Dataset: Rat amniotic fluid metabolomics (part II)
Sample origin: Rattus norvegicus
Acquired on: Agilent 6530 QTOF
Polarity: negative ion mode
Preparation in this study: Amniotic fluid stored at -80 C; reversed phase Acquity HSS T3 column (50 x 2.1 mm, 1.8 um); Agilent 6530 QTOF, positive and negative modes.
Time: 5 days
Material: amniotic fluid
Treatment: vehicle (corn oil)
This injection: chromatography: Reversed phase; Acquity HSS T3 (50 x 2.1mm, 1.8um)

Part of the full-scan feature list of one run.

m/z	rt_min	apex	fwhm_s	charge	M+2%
176.998	0.97	1.1e3	2	-	-
525.022	0.97	1.1e3	3	-	-
170.967	0.97	9.9e2	2	-	-
258.957	0.98	4.8e3	2	-	-
118.997	0.98	4.1e3	3	-	-
260.952	0.98	1.8e3	2	-	-
225.016	0.98	1.6e3	2	-	-
306.894	0.98	1.3e3	2	-	-
278.080	0.98	1.2e3	2	-	-
160.800	0.98	1.0e3	2	-	-
73.007	0.98	1.0e3	2	-	-
136.990	0.98	9.1e2	2	-	-
96.924	0.98	3.3e3	2	-	-
220.037	0.98	1.5e3	3	-	-
88.004	0.98	1.1e3	2	-	-
204.899	0.98	9.5e2	2	-	-
448.993	1.01	4.3e3	3	-	-
325.015	1.01	4.1e3	5	-	-
416.057	1.01	3.6e3	3	-	-
116.071	1.01	3.4e3	30	-	-
524.980	1.01	2.7e3	2	-	-
619.036	1.01	2.4e3	3	-	-
420.996	1.01	1.7e3	3	-	-
209.064	1.01	1.6e3	34	-	-
474.017	1.01	1.0e3	3	-	-
437.021	1.01	9.5e2	5	-	-
213.002	1.02	3.0e3	4	-	-
318.999	1.02	2.3e3	3	-	-
442.979	1.02	2.2e3	2	-	-
394.074	1.02	1.9e3	4	-	-
354.934	1.02	1.8e3	5	-	-
506.952	1.02	1.2e3	3	-	-
330.916	1.02	1.1e3	5	-	-
144.030	1.03	3.1e3	5	-	-
101.025	1.03	2.4e3	18	-	-
328.924	1.03	1.9e3	6	-	-
289.935	1.03	1.5e3	4	-	-
204.942	1.03	1.1e3	4	-	-
122.024	1.03	9.2e2	7	-	-
218.039	1.03	1.4e3	5	-	-
293.077	1.03	1.0e3	3	-	-
247.042	1.04	1.6e3	7	-	-
387.016	1.04	1.6e3	3	-	-
246.063	1.04	1.4e3	5	-	-
207.051	1.04	1.2e3	16	-	-
142.050	1.04	9.7e2	7	-	-
331.027	1.05	5.0e3	3	-	-
353.014	1.05	1.5e3	3	-	-
213.889	1.05	1.4e3	12	-	-
232.944	1.05	1.3e3	3	-	-
215.886	1.05	1.1e3	11	-	-
409.000	1.05	1.0e3	3	-	-
166.014	1.06	4.0e3	6	-	-
342.057	1.06	2.9e3	4	-	-
320.073	1.06	2.1e3	3	-	-
99.009	1.06	2.0e3	3	-	-
85.030	1.06	1.9e3	5	-	-
196.959	1.06	1.8e3	5	-	-
194.991	1.06	1.2e3	3	-	-
277.862	1.06	1.0e3	4	-	-
185.006	1.07	3.8e3	4	-	-
176.974	1.07	3.6e3	3	-	-
361.085	1.07	1.7e3	6	-	-
379.098	1.07	1.1e3	8	-	-
171.009	1.07	1.1e3	7	-	-
279.859	1.07	1.1e3	3	-	-
384.121	1.07	1.1e3	3	-	-
341.037	1.07	9.9e2	6	-	-
197.807	1.08	2.1e3	5	-	-
92.928	1.08	1.5e3	14	-	-
268.044	1.08	9.3e2	3	-	-
195.810	1.09	1.5e3	6	-	-
293.072	1.09	1.3e3	3	-	-
218.983	1.11	1.3e3	12	-	-
297.982	1.11	1.3e3	7	-	-
160.841	1.12	2.2e3	12	-	-
266.933	1.12	9.3e2	10	-	-
257.818	1.13	1.0e3	10	-	-
310.022	1.13	1.1e3	7	-	-
224.999	1.13	1.0e3	5	-	-
180.187	1.14	1.6e3	7	-	-
255.822	1.14	1.1e3	12	-	-
359.980	1.14	1.1e3	9	-	-
164.053	1.14	9.8e2	3	-	-
187.039	1.14	9.6e2	4	-	-
162.839	1.15	2.0e3	12	-	-
384.126	1.15	1.1e3	5	-	-
389.050	1.16	2.6e3	5	-	-
167.032	1.16	1.5e3	4	-	-
307.940	1.16	1.3e3	8	-	-
305.942	1.17	2.6e3	7	-	-
290.875	1.17	1.6e3	3	-	-
342.045	1.17	1.4e3	6	-	-
243.956	1.17	1.1e3	6	-	-
473.024	1.17	9.4e2	7	-	-
164.012	1.18	4.7e3	4	-	-
337.019	1.18	1.7e3	3	-	-
297.998	1.18	1.3e3	2	-	-
482.116	1.18	1.1e3	3	-	-
315.968	1.18	9.5e2	6	-	-
